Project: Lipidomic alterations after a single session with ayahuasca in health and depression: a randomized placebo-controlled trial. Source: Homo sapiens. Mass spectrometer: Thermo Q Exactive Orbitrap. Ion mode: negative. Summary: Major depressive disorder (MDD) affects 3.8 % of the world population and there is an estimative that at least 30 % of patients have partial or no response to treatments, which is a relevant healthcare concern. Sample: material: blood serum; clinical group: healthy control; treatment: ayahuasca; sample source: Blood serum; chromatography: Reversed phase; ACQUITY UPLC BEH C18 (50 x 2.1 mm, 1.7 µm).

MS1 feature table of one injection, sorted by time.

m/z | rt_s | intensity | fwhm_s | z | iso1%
375.1666 | 534 | 1.4e5 | 10 | - | -
116.0799 | 534 | 1.1e5 | 9 | - | -
178.0955 | 535 | 1.4e5 | 3 | - | -
227.1288 | 535 | 1.4e5 | 7 | - | -
225.1132 | 535 | 1.2e5 | 23 | - | -
113.0608 | 536 | 2.0e5 | 14 | - | -
234.1580 | 536 | 1.9e5 | 76 | - | -
213.0154 | 536 | 1.5e5 | 14 | - | -
442.9797 | 536 | 1.4e5 | 12 | - | -
289.1290 | 536 | 1.3e5 | 5 | - | -
285.2711 | 536 | 2.3e5 | 22 | - | -
172.1425 | 536 | 2.3e5 | 18 | - | -
551.3433 | 536 | 1.7e5 | 16 | - | -
509.3158 | 536 | 1.4e5 | 6 | - | -
389.1818 | 536 | 1.4e5 | 10 | - | -
141.0234 | 537 | 3.1e5 | 8 | - | -
156.9441 | 537 | 1.9e5 | 7 | - | -
259.1554 | 537 | 1.6e5 | 6 | - | -
448.9977 | 537 | 1.2e5 | 6 | - | -
465.5677 | 538 | 3.9e5 | 29 | - | -
826.5968 | 538 | 2.6e5 | 34 | - | -
852.6116 | 538 | 2.4e5 | 13 | - | -
387.2743 | 538 | 2.0e5 | 8 | - | -
122.0328 | 538 | 1.5e5 | 9 | - | -
517.2800 | 538 | 1.4e5 | 5 | - | -
446.2605 | 539 | 1.9e5 | 9 | - | -
203.9827 | 539 | 1.8e5 | 12 | - | -
141.0614 | 539 | 1.6e5 | 113 | - | -
224.0232 | 539 | 1.6e5 | 4 | - | -
257.2399 | 539 | 1.3e5 | 4 | - | -
112.0016 | 539 | 1.2e5 | 8 | - | -
197.3094 | 539 | 9.7e4 | 6 | - | -
137.0273 | 539 | 3.3e5 | 7 | - | -
299.1865 | 539 | 1.5e5 | 21 | - | -
449.0994 | 539 | 1.5e5 | 9 | - | -
221.9993 | 539 | 1.2e5 | 12 | - | -
887.5650 | 540 | 2.3e5 | 3 | - | -
408.2864 | 540 | 2.1e5 | 40 | - | -
686.5682 | 540 | 2.0e5 | 11 | - | -
522.2386 | 540 | 1.9e5 | 9 | - | -
336.9099 | 540 | 1.8e5 | 27 | - | -
767.2857 | 540 | 1.4e5 | 34 | - | -
256.9459 | 540 | 1.4e5 | 10 | - | -
204.0263 | 540 | 1.4e5 | 11 | - | -
255.9490 | 540 | 1.3e5 | 4 | - | -
564.2369 | 541 | 3.3e5 | 7 | - | -
459.2802 | 541 | 2.9e5 | 7 | - | -
855.5917 | 541 | 2.6e5 | 15 | - | -
203.0296 | 541 | 2.2e5 | 27 | - | -
647.5107 | 541 | 1.7e5 | 5 | - | -
691.3399 | 541 | 1.6e5 | 3 | - | -
463.2938 | 541 | 1.4e5 | 7 | - | -
194.9887 | 541 | 1.2e5 | 9 | - | -
602.3101 | 542 | 4.3e5 | 56 | - | -
217.0137 | 542 | 3.7e5 | 6 | - | -
563.2747 | 542 | 3.5e5 | 11 | - | -
454.2917 | 542 | 3.4e5 | 19 | - | -
548.2974 | 542 | 2.4e5 | 25 | - | -
217.1081 | 542 | 2.0e5 | 52 | - | -
271.2281 | 542 | 1.8e5 | 9 | - | -
201.0769 | 542 | 1.8e5 | 17 | - | -
257.1032 | 542 | 1.8e5 | 80 | - | -
248.0801 | 542 | 1.8e5 | 7 | - | -
116.2039 | 542 | 1.7e5 | 63 | - | -
549.2956 | 542 | 1.7e5 | 18 | - | -
173.0821 | 542 | 1.7e5 | 8 | - | -
431.2279 | 542 | 1.6e5 | 12 | - | -
287.0448 | 542 | 1.5e5 | 27 | - | -
461.2401 | 542 | 1.5e5 | 6 | - | -
387.3295 | 542 | 1.5e5 | 16 | - | -
557.3005 | 542 | 4.6e5 | 20 | - | -
346.1773 | 542 | 2.5e5 | 4 | - | -
460.3304 | 542 | 2.0e5 | 11 | - | -
180.0666 | 542 | 1.9e5 | 18 | - | -
401.2185 | 542 | 1.7e5 | 7 | - | -
209.0043 | 542 | 1.6e5 | 47 | - | -
276.9313 | 542 | 1.5e5 | 6 | - | -
283.1551 | 542 | 1.4e5 | 7 | - | -
196.9944 | 542 | 1.3e5 | 7 | - | -
378.9847 | 542 | 1.1e5 | 6 | - | -
544.2303 | 543 | 3.3e5 | 5 | - | -
285.2072 | 543 | 1.4e5 | 25 | - | -
317.1968 | 543 | 1.4e5 | 19 | - | -
827.5992 | 543 | 1.2e5 | 4 | - | -
562.2890 | 543 | 1.1e5 | 6 | - | -
377.0036 | 544 | 2.2e5 | 27 | - | -
224.9929 | 544 | 2.1e5 | 48 | - | -
162.0197 | 544 | 2.1e5 | 9 | - | -
415.2331 | 544 | 2.1e5 | 8 | - | -
441.0183 | 544 | 2.0e5 | 19 | - | -
200.9451 | 544 | 2.0e5 | 12 | - | -
535.3861 | 544 | 1.8e5 | 13 | - | -
448.9966 | 544 | 1.5e5 | 13 | - | -
320.9972 | 544 | 1.4e5 | 6 | - | -
171.0663 | 544 | 1.4e5 | 11 | - | -
561.3257 | 544 | 1.9e5 | 11 | - | -
243.1601 | 544 | 1.8e5 | 8 | - | -
239.1288 | 544 | 1.6e5 | 36 | - | -
457.9984 | 544 | 1.5e5 | 19 | - | -
390.2952 | 544 | 1.1e5 | 6 | - | -
508.4805 | 545 | 2.3e5 | 19 | - | -
664.3212 | 545 | 2.0e5 | 8 | - | -
605.2514 | 545 | 1.4e5 | 11 | - | -
224.0233 | 545 | 1.4e5 | 6 | - | -
216.9925 | 546 | 3.9e5 | 31 | - | -
203.0294 | 546 | 2.0e5 | 6 | - | -
168.0197 | 546 | 2.0e5 | 6 | - | -
301.1657 | 546 | 1.8e5 | 13 | - | -
217.0900 | 546 | 1.8e5 | 13 | - | -
241.1446 | 546 | 1.5e5 | 62 | - | -
391.3056 | 546 | 1.5e5 | 4 | - | -
168.0302 | 546 | 1.4e5 | 6 | - | -
155.1077 | 546 | 1.1e5 | 19 | - | -
697.3272 | 546 | 4.2e5 | 47 | - | -
547.2961 | 546 | 3.1e5 | 18 | - | -
643.3565 | 546 | 2.2e5 | 6 | - | -
640.2650 | 546 | 2.1e5 | 15 | - | -
717.4623 | 546 | 1.7e5 | 14 | - | -
345.1555 | 546 | 1.6e5 | 14 | - | -
913.5571 | 546 | 1.5e5 | 5 | - | -
197.3092 | 546 | 1.2e5 | 6 | - | -
595.2760 | 547 | 4.1e5 | 22 | - | -
840.5756 | 547 | 2.8e5 | 8 | - | -
694.2480 | 547 | 2.5e5 | 37 | - | -
579.5349 | 547 | 2.1e5 | 19 | - | -
741.2958 | 547 | 1.8e5 | 6 | - | -
356.9649 | 547 | 1.6e5 | 14 | - | -
893.6105 | 547 | 1.4e5 | 4 | - | -
341.1961 | 547 | 1.4e5 | 15 | - | -
765.3405 | 547 | 1.3e5 | 8 | - | -
931.5689 | 547 | 1.2e5 | 8 | - | -
141.0225 | 548 | 2.9e5 | 25 | - | -
132.8678 | 548 | 2.2e5 | 14 | - | -
465.2441 | 548 | 2.2e5 | 11 | - | -
256.9461 | 548 | 1.5e5 | 4 | - | -
279.0391 | 548 | 1.5e5 | 18 | - | -
582.3771 | 549 | 3.4e5 | 11 | - | -
676.2924 | 549 | 3.2e5 | 27 | - | -
597.2184 | 549 | 1.9e5 | 18 | - | -
510.3535 | 549 | 1.8e5 | 16 | - | -
460.3305 | 549 | 1.7e5 | 15 | - | -
127.0400 | 549 | 1.7e5 | 87 | - | -
203.9827 | 549 | 1.6e5 | 49 | - | -
637.3061 | 549 | 1.6e5 | 26 | - | -
298.1563 | 549 | 1.4e5 | 6 | - | -
509.3158 | 549 | 1.3e5 | 14 | - | -
442.9795 | 549 | 1.3e5 | 12 | - | -
389.1814 | 549 | 1.2e5 | 10 | - | -
216.9173 | 549 | 1.8e5 | 83 | - | -
200.1738 | 549 | 1.8e5 | 43 | - | -
453.3943 | 549 | 1.4e5 | 8 | - | -
635.5618 | 549 | 1.2e5 | 7 | - | -
339.3267 | 550 | 4.5e5 | 24 | - | -
495.3373 | 550 | 4.4e5 | 59 | - | -
369.3013 | 550 | 1.8e5 | 21 | - | -
248.0803 | 550 | 1.8e5 | 9 | - | -
285.2073 | 550 | 1.7e5 | 13 | - | -
390.9142 | 550 | 1.7e5 | 26 | - | -
112.0016 | 550 | 1.4e5 | 12 | - | -
315.9276 | 550 | 1.3e5 | 17 | - | -
470.3099 | 550 | 1.2e5 | 5 | - | -
227.1288 | 550 | 1.2e5 | 11 | - | -
271.2282 | 551 | 1.8e5 | 61 | - | -
628.3438 | 551 | 1.5e5 | 5 | - | -
413.2199 | 551 | 1.4e5 | 5 | - | -
287.0448 | 551 | 1.3e5 | 4 | - | -
497.3158 | 552 | 3.2e5 | 25 | - | -
363.0428 | 552 | 1.3e5 | 19 | - | -
800.5821 | 552 | 1.3e5 | 6 | - | -
681.3013 | 552 | 1.2e5 | 11 | - | -
465.5838 | 552 | 2.5e5 | 7 | - | -
465.0329 | 553 | 2.7e5 | 5 | - | -
271.1190 | 553 | 2.2e5 | 32 | - | -
544.2310 | 553 | 1.9e5 | 12 | - | -
449.0990 | 553 | 1.5e5 | 7 | - | -
327.1449 | 553 | 1.3e5 | 9 | - | -
259.1554 | 553 | 1.2e5 | 6 | - | -
173.0819 | 553 | 1.2e5 | 9 | - | -
156.0050 | 553 | 1.0e5 | 12 | - | -
116.4532 | 553 | 9.7e4 | 9 | - | -
225.1132 | 554 | 1.3e5 | 12 | - | -
239.1289 | 554 | 2.3e5 | 19 | - | -
694.2477 | 554 | 1.7e5 | 13 | - | -
354.0142 | 554 | 1.7e5 | 9 | - | -
340.3302 | 554 | 1.6e5 | 11 | - | -
158.9890 | 554 | 1.5e5 | 6 | - | -
241.1810 | 554 | 1.4e5 | 6 | - | -
359.2077 | 554 | 1.2e5 | 19 | - | -
532.9825 | 554 | 1.2e5 | 12 | - | -
621.0015 | 554 | 1.0e5 | 5 | - | -
203.0298 | 555 | 2.4e5 | 38 | - | -
863.5652 | 555 | 1.5e5 | 4 | - | -
204.0263 | 555 | 1.4e5 | 4 | - | -
276.9433 | 555 | 1.4e5 | 10 | - | -
201.0306 | 555 | 1.4e5 | 8 | - | -
475.2542 | 555 | 1.2e5 | 6 | - | -
287.9115 | 555 | 9.3e4 | 6 | - | -
894.6160 | 556 | 1.4e5 | 17 | - | -
141.0242 | 556 | 1.2e5 | 7 | - | -
480.3254 | 557 | 4.0e5 | 45 | - | -
